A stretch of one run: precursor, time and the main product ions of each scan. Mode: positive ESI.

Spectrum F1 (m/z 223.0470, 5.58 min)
73.0151 <7>; 132.9388 <4>; 132.9903 <4>; 151.0023 <13>; 164.9645 <3>; 169.0119 <7>;
170.9907 <4>; 189.0018 <7>; 190.9831 <51>; 191.9824 <8>; 192.9812 <5>; 194.9743 <4>;
196.9586 <6>; 207.0146 <77>; 208.0186 <17>; 208.9951 <100>; 209.9948 <14>; 210.9872 <7>

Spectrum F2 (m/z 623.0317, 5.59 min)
289.9305 <6>; 331.9447 <13>; 333.9395 <4>; 351.9523 <7>; 353.9451 <4>; 373.9576 <4>;
393.9643 <20>; 395.9598 <5>; 413.9702 <12>; 415.9660 <12>; 455.9827 <18>; 475.9886 <18>;
477.9863 <34>; 478.9836 <4>; 540.0040 <84>; 541.0053 <8>; 558.0142 <29>; 623.0311 <100>

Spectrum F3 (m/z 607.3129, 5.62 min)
115.0104 <2>; 116.0441 <2>; 148.9981 <3>; 212.9643 <2>; 230.9765 <4>; 248.9900 <5>;
250.9893 <2>; 341.0412 <8>; 380.3046 <4>; 381.2898 <100>; 382.2929 <28>; 383.2994 <3>;
423.3026 <2>; 473.3161 <2>; 509.3387 <4>; 589.3019 <2>; 605.4268 <3>; 607.3083 <20>

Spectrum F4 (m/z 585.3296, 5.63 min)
71.0544 <3>; 81.0385 <3>; 95.0574 <13>; 97.0738 <3>; 109.0733 <11>; 123.0928 <7>;
125.1081 <3>; 137.1095 <4>; 190.9801 <3>; 249.2452 <4>; 267.2542 <39>; 268.2578 <11>;
285.2647 <13>; 286.2689 <3>; 341.2964 <100>; 342.3006 <20>; 359.3105 <3>; 385.1686 <5>

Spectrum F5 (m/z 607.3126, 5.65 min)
115.0107 <4>; 149.0010 <6>; 167.0067 <3>; 212.9690 <3>; 230.9785 <9>; 248.9883 <8>;
341.0388 <9>; 346.1467 <2>; 380.3149 <4>; 381.2903 <100>; 382.2931 <27>; 423.2996 <2>;
439.3820 <2>; 527.1292 <2>; 531.3845 <2>; 589.3073 <2>; 605.4250 <7>; 607.3115 <13>

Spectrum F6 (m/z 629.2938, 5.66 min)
163.0871 <5>; 165.0692 <4>; 201.1519 <3>; 207.0010 <2>; 221.1345 <4>; 289.1345 <2>;
313.2612 <2>; 345.0121 <3>; 445.9385 <2>; 545.1312 <2>; 624.0240 <2>; 627.3922 <3>;
629.2939 <100>

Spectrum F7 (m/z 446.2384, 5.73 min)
87.9900 <1>; 121.0402 <1>; 237.0641 <1>; 251.1611 <1>; 279.1530 <2>; 303.1820 <2>;
315.1796 <2>; 425.3379 <1>; 427.3027 <2>; 443.3308 <6>; 444.3315 <2>; 446.2379 <100>

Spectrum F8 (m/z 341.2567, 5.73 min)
84.9304 <2>; 95.0564 <2>; 107.0594 <3>; 109.0753 <3>; 123.0917 <2>; 135.0930 <6>;
147.0933 <2>; 159.0957 <3>; 161.1125 <2>; 171.0990 <2>; 187.1313 <2>; 223.1162 <14>;
269.1691 <3>; 297.1630 <7>; 303.1850 <2>; 315.1722 <3>; 339.1862 <4>; 341.2563 <100>

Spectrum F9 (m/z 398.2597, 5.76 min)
86.0650 <2>; 157.0812 <1>; 285.1699 <100>; 286.1736 <16>; 287.1768 <1>; 298.2018 <2>;
357.1966 <2>; 380.2451 <2>; 398.2597 <80>

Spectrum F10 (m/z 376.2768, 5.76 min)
81.0396 <52>; 91.0258 <44>; 93.0414 <53>; 95.0574 <93>; 105.0428 <98>; 107.0585 <100>;
109.0746 <87>; 119.0596 <82>; 121.0763 <72>; 131.0614 <38>; 133.0766 <82>; 135.0928 <38>;
137.1090 <50>; 145.0791 <48>; 147.0942 <67>; 157.0792 <38>; 161.1113 <45>; 185.1130 <33>

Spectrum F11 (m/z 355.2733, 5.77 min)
69.0392 <1>; 93.0427 <1>; 107.0582 <1>; 121.0375 <1>; 133.0764 <1>; 135.0925 <1>;
145.0786 <1>; 149.0393 <1>; 165.1077 <1>; 301.1676 <1>; 353.2574 <9>; 355.2729 <100>

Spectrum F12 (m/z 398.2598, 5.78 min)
86.0681 <4>; 95.0574 <2>; 107.0584 <3>; 108.0530 <3>; 145.0787 <4>; 252.2530 <3>;
254.2707 <3>; 264.2538 <27>; 265.2384 <9>; 282.2663 <31>; 285.1696 <100>; 286.1726 <13>;
324.2793 <4>; 331.2169 <4>; 342.2896 <5>; 357.1950 <8>; 359.2073 <5>; 398.2594 <93>

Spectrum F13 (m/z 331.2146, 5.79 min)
93.0418 <4>; 105.0419 <10>; 107.0590 <3>; 119.0609 <6>; 121.0748 <4>; 145.0788 <3>;
149.1088 <3>; 157.0797 <4>; 161.1124 <3>; 171.0599 <3>; 173.1139 <5>; 175.1262 <4>;
187.0929 <12>; 188.0970 <4>; 213.1125 <4>; 289.1658 <3>; 329.2350 <5>; 331.2136 <100>

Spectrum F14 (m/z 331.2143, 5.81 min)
95.0560 <5>; 129.0454 <5>; 131.0587 <6>; 137.0703 <5>; 148.9895 <5>; 157.0796 <7>;
159.0953 <7>; 171.0603 <18>; 187.0923 <55>; 188.0947 <15>; 199.0942 <16>; 209.1165 <6>;
213.1097 <7>; 227.1286 <13>; 289.1613 <11>; 303.1700 <5>; 329.2333 <8>; 331.2143 <100>

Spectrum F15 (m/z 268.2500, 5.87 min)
69.0381 <6>; 83.0558 <11>; 85.0349 <9>; 97.0731 <13>; 100.0846 <2>; 102.0639 <37>;
111.0900 <5>; 119.0596 <3>; 143.0618 <3>; 145.0793 <6>; 157.0792 <6>; 159.0952 <4>;
171.0957 <4>; 184.1864 <100>; 185.1898 <11>; 213.1467 <3>; 266.2702 <4>; 268.2499 <5>

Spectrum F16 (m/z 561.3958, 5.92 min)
561.3966 <100>; 561.7106 <2>; 561.7968 <1>

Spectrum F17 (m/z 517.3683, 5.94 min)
517.3694 <100>; 517.6701 <2>; 517.7537 <2>

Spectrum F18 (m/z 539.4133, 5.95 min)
71.0537 <7>; 85.0713 <15>; 87.0149 <5>; 89.0306 <100>; 90.0346 <4>; 97.0731 <3>;
99.0885 <4>; 113.1058 <5>; 117.0650 <7>; 133.0619 <99>; 134.0653 <7>; 169.1742 <12>;
177.0919 <33>; 184.0548 <5>; 213.2044 <6>; 221.1225 <4>; 257.2330 <5>; 289.1726 <27>

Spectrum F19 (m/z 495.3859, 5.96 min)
71.0538 <10>; 85.0717 <20>; 87.0157 <5>; 89.0305 <100>; 90.0343 <7>; 113.1056 <7>;
117.0641 <4>; 133.0621 <95>; 134.0645 <6>; 169.1739 <9>; 177.0921 <28>; 213.2039 <4>;
257.2341 <4>; 267.1579 <26>; 274.1699 <4>; 289.1722 <5>; 327.1935 <4>; 451.3569 <4>

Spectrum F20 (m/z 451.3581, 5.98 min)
71.0544 <10>; 83.0555 <3>; 85.0714 <15>; 87.0144 <4>; 89.0308 <100>; 90.0332 <5>;
133.0620 <77>; 134.0673 <4>; 151.0748 <3>; 161.0434 <3>; 169.1726 <3>; 177.0923 <20>;
178.0955 <5>; 195.1041 <3>; 239.1332 <4>; 245.1438 <15>; 267.1608 <3>; 334.2385 <5>

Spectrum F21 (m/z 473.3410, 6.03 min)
473.3411 <100>

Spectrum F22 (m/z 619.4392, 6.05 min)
331.9439 <1>; 393.9640 <2>; 413.9702 <1>; 415.9666 <1>; 455.9844 <1>; 475.9891 <1>;
477.9854 <3>; 540.0041 <8>; 541.0078 <1>; 546.2253 <2>; 550.2210 <1>; 558.0157 <2>;
591.4227 <1>; 619.4395 <100>

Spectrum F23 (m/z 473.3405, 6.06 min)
470.3097 <3>; 471.3127 <1>; 473.3407 <100>

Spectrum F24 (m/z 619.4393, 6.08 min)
331.9440 <1>; 351.9519 <1>; 353.9476 <1>; 393.9640 <3>; 413.9709 <1>; 415.9666 <1>;
455.9829 <2>; 457.9788 <1>; 475.9888 <2>; 477.9849 <4>; 540.0038 <14>; 541.0056 <1>;
546.2254 <1>; 558.0145 <4>; 559.0237 <1>; 591.4225 <1>; 619.4392 <100>

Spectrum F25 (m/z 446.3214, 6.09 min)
133.0771 <4>; 135.0575 <2>; 145.0781 <20>; 146.0809 <4>; 161.0757 <10>; 162.0758 <3>;
162.1089 <3>; 163.0910 <7>; 173.0760 <41>; 174.0795 <8>; 190.1030 <7>; 191.0865 <13>;
192.0905 <3>; 208.1161 <3>; 236.1839 <4>; 414.2957 <5>; 443.3285 <100>; 444.3327 <36>

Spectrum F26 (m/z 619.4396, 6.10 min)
269.9245 <1>; 289.9301 <2>; 291.9262 <1>; 331.9432 <4>; 351.9520 <2>; 353.9461 <1>;
393.9633 <7>; 395.9589 <1>; 413.9703 <4>; 415.9665 <4>; 455.9824 <5>; 457.9791 <2>;
475.9897 <7>; 477.9852 <12>; 540.0040 <31>; 541.0042 <3>; 558.0156 <10>; 619.4391 <100>

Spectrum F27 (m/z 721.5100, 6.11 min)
561.4500 <1>; 718.5065 <1>; 719.4140 <1>; 719.4830 <1>; 721.5100 <100>

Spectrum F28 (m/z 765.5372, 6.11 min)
762.5139 <1>; 763.4183 <1>; 763.5082 <1>; 765.5372 <100>

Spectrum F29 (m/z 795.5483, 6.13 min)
475.2699 <1>; 792.6140 <1>; 793.4855 <1>; 795.5480 <100>

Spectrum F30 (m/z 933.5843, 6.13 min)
313.2632 <1>; 475.2730 <2>; 475.7738 <1>; 795.5403 <1>; 840.5638 <16>; 841.5645 <8>;
842.5638 <2>; 933.5851 <100>

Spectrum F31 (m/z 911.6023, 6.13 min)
86.0667 <3>; 179.0981 <17>; 196.1145 <15>; 197.1171 <3>; 207.0951 <100>; 208.0984 <13>;
320.1864 <76>; 321.1884 <16>; 322.1913 <3>; 340.2474 <3>; 366.2306 <3>; 433.2753 <32>;
434.2787 <9>; 546.3629 <33>; 547.3654 <11>; 659.4491 <32>; 660.4531 <15>; 661.4562 <4>

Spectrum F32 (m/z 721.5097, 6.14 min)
719.3318 <1>; 719.3964 <1>; 719.4498 <1>; 721.5092 <100>

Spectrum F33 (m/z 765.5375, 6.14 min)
184.0532 <1>; 300.1841 <2>; 413.2701 <2>; 414.2755 <1>; 475.2673 <1>; 762.5143 <1>;
763.4287 <1>; 763.5200 <1>; 765.5364 <100>

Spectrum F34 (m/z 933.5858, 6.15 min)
184.0543 <1>; 313.2614 <2>; 386.2036 <1>; 420.1883 <1>; 475.2734 <1>; 475.7733 <1>;
476.2780 <1>; 575.4291 <1>; 607.4263 <1>; 795.5549 <1>; 840.5620 <20>; 841.5676 <9>;
842.5714 <2>; 862.5189 <1>; 929.6375 <1>; 931.5604 <1>; 931.6099 <1>; 933.5833 <100>

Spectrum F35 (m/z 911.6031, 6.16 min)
86.0654 <3>; 179.0981 <16>; 196.1149 <13>; 197.1183 <2>; 207.0950 <100>; 208.0980 <13>;
320.1864 <74>; 321.1880 <14>; 340.2498 <3>; 366.2293 <3>; 433.2749 <28>; 434.2777 <8>;
546.3630 <25>; 547.3647 <9>; 659.4483 <31>; 660.4506 <11>; 661.4539 <2>; 909.5812 <2>

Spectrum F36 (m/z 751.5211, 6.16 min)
184.0545 <1>; 267.9860 <1>; 313.2608 <1>; 325.0501 <1>; 349.0503 <1>; 429.8438 <1>;
431.8380 <1>; 714.2360 <12>; 715.2392 <4>; 716.2331 <5>; 717.2297 <2>; 718.2306 <1>;
748.4623 <2>; 748.5424 <1>; 749.4648 <1>; 749.5285 <1>; 749.5618 <1>; 751.5217 <100>

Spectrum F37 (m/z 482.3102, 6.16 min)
133.0617 <1>; 228.0372 <1>; 479.3032 <2>; 479.8031 <2>; 480.3033 <1>; 482.3105 <100>

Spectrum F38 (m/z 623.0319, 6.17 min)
289.9309 <4>; 331.9440 <8>; 351.9508 <6>; 353.9481 <5>; 393.9633 <17>; 413.9712 <11>;
415.9648 <10>; 455.9826 <15>; 457.9771 <5>; 475.9896 <15>; 477.9856 <28>; 478.9838 <4>;
540.0037 <78>; 541.0048 <8>; 558.0148 <24>; 620.4404 <4>; 623.0318 <100>

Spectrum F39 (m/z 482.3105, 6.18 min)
85.0714 <1>; 89.0300 <1>; 133.0609 <1>; 177.0929 <1>; 479.2994 <3>; 479.8011 <2>;
480.3060 <1>; 482.3099 <100>

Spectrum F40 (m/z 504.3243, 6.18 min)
89.0290 <1>; 236.1323 <1>; 501.3157 <2>; 501.8177 <2>; 502.3183 <1>; 502.4080 <13>;
504.3242 <100>

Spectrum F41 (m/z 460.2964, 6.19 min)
89.0306 <2>; 123.0550 <1>; 133.0620 <2>; 149.0375 <2>; 166.0679 <2>; 187.0320 <2>;
189.0327 <2>; 223.0115 <6>; 225.0101 <3>; 239.1427 <6>; 260.1839 <2>; 278.1967 <17>;
279.1987 <2>; 393.1697 <1>; 426.2550 <3>; 457.2873 <4>; 457.7905 <3>; 460.2961 <100>

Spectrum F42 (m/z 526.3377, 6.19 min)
105.0429 <1>; 133.0628 <1>; 236.1329 <1>; 468.2843 <1>; 523.3319 <1>; 523.8309 <2>;
524.3318 <1>; 526.3380 <100>

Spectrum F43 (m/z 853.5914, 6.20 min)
184.0531 <1>; 462.2375 <1>; 851.4996 <2>; 851.5734 <1>; 853.5909 <100>

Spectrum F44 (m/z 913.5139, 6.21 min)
207.0954 <1>; 320.1866 <1>; 913.5134 <100>

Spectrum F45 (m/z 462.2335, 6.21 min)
105.0424 <2>; 133.0619 <2>; 149.0338 <1>; 153.0424 <1>; 189.0309 <4>; 260.1824 <2>;
278.1967 <13>; 279.2014 <3>; 426.2555 <1>; 460.2966 <100>; 460.3922 <1>; 462.2332 <60>

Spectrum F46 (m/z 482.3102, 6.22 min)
85.0721 <1>; 89.0314 <1>; 105.0432 <1>; 133.0620 <1>; 479.3029 <2>; 479.8003 <2>;
480.3049 <1>; 482.3100 <100>

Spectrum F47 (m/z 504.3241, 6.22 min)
89.0319 <1>; 105.0437 <1>; 133.0643 <1>; 144.0806 <1>; 236.1338 <12>; 237.1367 <1>;
484.3960 <5>; 485.4027 <1>; 501.3132 <2>; 501.8172 <2>; 502.3372 <1>; 502.4063 <30>;
504.3235 <100>

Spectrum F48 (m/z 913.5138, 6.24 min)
913.5135 <100>

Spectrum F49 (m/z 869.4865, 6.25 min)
869.4866 <100>

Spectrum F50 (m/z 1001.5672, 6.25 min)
105.0429 <2>; 121.0737 <1>; 156.0519 <1>; 163.1094 <1>; 313.2606 <1>; 314.2692 <1>;
869.4787 <3>; 870.4854 <1>; 913.5123 <1>; 939.5278 <1>; 997.5857 <2>; 997.6682 <4>;
998.5486 <1>; 998.6763 <5>; 999.4261 <1>; 999.5855 <1>; 999.6873 <5>; 1001.5672 <100>

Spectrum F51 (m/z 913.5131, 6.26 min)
913.5136 <100>

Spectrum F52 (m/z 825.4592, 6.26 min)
199.0751 <1>; 375.1908 <1>; 825.4595 <100>

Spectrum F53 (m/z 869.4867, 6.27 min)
869.4868 <100>

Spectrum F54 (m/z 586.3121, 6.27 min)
86.0668 <25>; 242.1176 <42>; 284.1660 <16>; 294.1691 <18>; 389.2235 <25>; 425.7239 <46>;
426.2245 <24>; 437.7504 <100>; 438.2524 <56>; 438.7516 <18>; 439.7218 <36>; 440.2212 <24>;
496.2403 <16>; 523.7856 <24>; 572.3141 <82>; 572.8141 <62>; 573.3143 <32>; 586.3096 <28>

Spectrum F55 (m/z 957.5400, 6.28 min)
105.0413 <1>; 117.0412 <1>; 140.0862 <1>; 168.0794 <1>; 215.0903 <1>; 215.1197 <1>;
243.1118 <1>; 245.0819 <1>; 408.2474 <1>; 419.2202 <1>; 471.2937 <1>; 577.2990 <1>;
800.3719 <1>; 953.6142 <1>; 954.6242 <1>; 955.5179 <2>; 955.6264 <2>; 957.5414 <100>

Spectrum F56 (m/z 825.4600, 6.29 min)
171.0417 <1>; 199.0752 <1>; 243.1058 <1>; 287.1347 <1>; 825.4593 <100>

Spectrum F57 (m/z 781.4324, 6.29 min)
155.0469 <1>; 171.0430 <1>; 199.0784 <1>; 200.0812 <1>; 243.1003 <1>; 259.1020 <1>;
271.1384 <1>; 331.1625 <1>; 781.4317 <100>

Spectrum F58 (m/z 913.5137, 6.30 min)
133.0620 <1>; 140.0812 <1>; 184.0535 <1>; 199.0767 <1>; 207.0954 <1>; 271.1431 <1>;
317.1546 <1>; 320.1840 <1>; 459.3452 <1>; 510.3896 <2>; 559.2424 <1>; 665.9601 <1>;
687.0839 <1>; 909.4333 <1>; 910.5018 <1>; 911.4955 <1>; 911.5981 <1>; 913.5126 <100>

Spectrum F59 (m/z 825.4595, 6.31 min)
140.0848 <1>; 155.0446 <1>; 184.0541 <1>; 199.0766 <1>; 215.0715 <1>; 243.1034 <1>;
271.1411 <1>; 375.1911 <1>; 380.3108 <1>; 402.2938 <1>; 821.5997 <1>; 822.6086 <1>;
823.5595 <1>; 823.6199 <1>; 825.4594 <100>

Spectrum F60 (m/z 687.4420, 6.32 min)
89.0312 <1>; 133.0624 <1>; 621.4006 <1>; 684.4342 <1>; 684.5083 <1>; 684.9362 <1>;
685.4376 <1>; 685.5134 <1>; 687.4413 <100>

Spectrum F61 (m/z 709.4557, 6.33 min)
85.0710 <1>; 133.0614 <1>; 177.0921 <1>; 643.4149 <1>; 643.9166 <1>; 706.4435 <1>;
706.5315 <3>; 706.9509 <1>; 707.4755 <1>; 707.5286 <2>; 709.4550 <100>

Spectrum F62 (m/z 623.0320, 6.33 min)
289.9305 <4>; 331.9442 <7>; 351.9521 <5>; 393.9638 <13>; 413.9702 <10>; 415.9651 <9>;
455.9834 <12>; 457.9788 <4>; 475.9903 <13>; 477.9841 <23>; 540.0039 <64>; 541.0063 <8>;
558.0151 <21>; 621.4004 <100>; 623.0316 <86>

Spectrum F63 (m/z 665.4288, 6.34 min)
89.0304 <1>; 133.0624 <1>; 177.0930 <1>; 662.4178 <1>; 662.9251 <1>; 663.4511 <1>;
665.4283 <100>

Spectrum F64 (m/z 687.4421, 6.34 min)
89.0306 <1>; 133.0611 <1>; 177.0931 <1>; 621.4014 <1>; 621.9067 <1>; 684.9525 <1>;
687.4410 <100>

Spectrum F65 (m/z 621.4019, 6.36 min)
133.0611 <1>; 177.0928 <1>; 331.9429 <1>; 351.9489 <1>; 353.9486 <1>; 393.9621 <3>;
413.9712 <1>; 415.9657 <2>; 455.9837 <2>; 475.9899 <2>; 477.9859 <7>; 478.9843 <1>;
540.0037 <22>; 541.0057 <3>; 558.0161 <5>; 618.3948 <1>; 619.4380 <1>; 621.4004 <100>

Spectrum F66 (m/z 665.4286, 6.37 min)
85.0711 <1>; 89.0302 <1>; 133.0616 <1>; 662.4189 <1>; 663.4579 <1>; 663.5330 <3>;
665.4280 <100>

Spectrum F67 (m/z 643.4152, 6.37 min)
133.0617 <1>; 177.0923 <1>; 640.4033 <1>; 640.9058 <1>; 641.5507 <1>; 643.4144 <100>

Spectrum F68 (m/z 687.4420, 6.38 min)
133.0623 <1>; 621.3983 <2>; 621.9059 <1>; 622.4055 <1>; 629.3851 <1>; 684.4299 <1>;
684.5031 <1>; 684.9224 <1>; 687.4413 <100>

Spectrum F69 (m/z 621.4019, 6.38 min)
133.0608 <1>; 331.9437 <2>; 353.9479 <1>; 393.9652 <3>; 413.9714 <1>; 415.9669 <3>;
455.9827 <3>; 457.9814 <1>; 475.9908 <3>; 477.9854 <8>; 540.0043 <26>; 541.0079 <3>;
558.0158 <6>; 559.0140 <1>; 618.0462 <1>; 618.3886 <1>; 619.3928 <1>; 621.4006 <100>

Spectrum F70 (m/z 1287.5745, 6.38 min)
84.0518 <5>; 195.1261 <2>; 295.1527 <3>; 326.1328 <3>; 557.2332 <3>; 581.2561 <3>;
667.2833 <2>; 713.4977 <2>; 729.3113 <3>; 753.3439 <6>; 754.2675 <2>; 878.8348 <2>;
901.3644 <2>; 925.4041 <7>; 1024.9714 <3>; 1287.5731 <100>

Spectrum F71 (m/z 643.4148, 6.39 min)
85.0703 <1>; 133.0624 <1>; 177.0908 <1>; 640.4056 <1>; 640.4858 <1>; 640.9070 <1>;
641.4047 <1>; 641.5451 <2>; 643.4138 <100>

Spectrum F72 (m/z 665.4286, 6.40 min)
116.0450 <1>; 133.0623 <1>; 380.3088 <5>; 381.3120 <2>; 439.3861 <2>; 584.4228 <1>;
585.4304 <1>; 599.3808 <1>; 617.3853 <1>; 622.0333 <1>; 647.0684 <1>; 662.0757 <1>;
662.4261 <1>; 662.5207 <1>; 662.9225 <1>; 663.5326 <29>; 665.4282 <100>

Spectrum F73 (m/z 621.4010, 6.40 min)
133.0612 <1>; 331.9445 <2>; 351.9530 <2>; 353.9450 <2>; 393.9621 <5>; 413.9701 <4>;
415.9637 <4>; 455.9835 <6>; 457.9791 <2>; 475.9913 <6>; 477.9852 <13>; 478.9801 <2>;
540.0046 <48>; 541.0096 <5>; 558.0161 <13>; 618.0506 <5>; 618.3885 <4>; 621.4006 <100>

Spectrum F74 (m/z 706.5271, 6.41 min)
144.0793 <1>; 402.2784 <2>; 420.2897 <1>; 504.3683 <1>; 522.3762 <2>; 523.3785 <1>;
706.5273 <100>

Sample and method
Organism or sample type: Cyanobacteria
Mass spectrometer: maXis
Study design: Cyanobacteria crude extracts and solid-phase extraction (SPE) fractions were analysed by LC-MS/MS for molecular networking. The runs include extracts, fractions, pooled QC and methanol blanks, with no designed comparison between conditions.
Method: C18 reversed phase, ESI, maXis Q-TOF
Data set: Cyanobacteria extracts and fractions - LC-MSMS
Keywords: Cyanobacteria
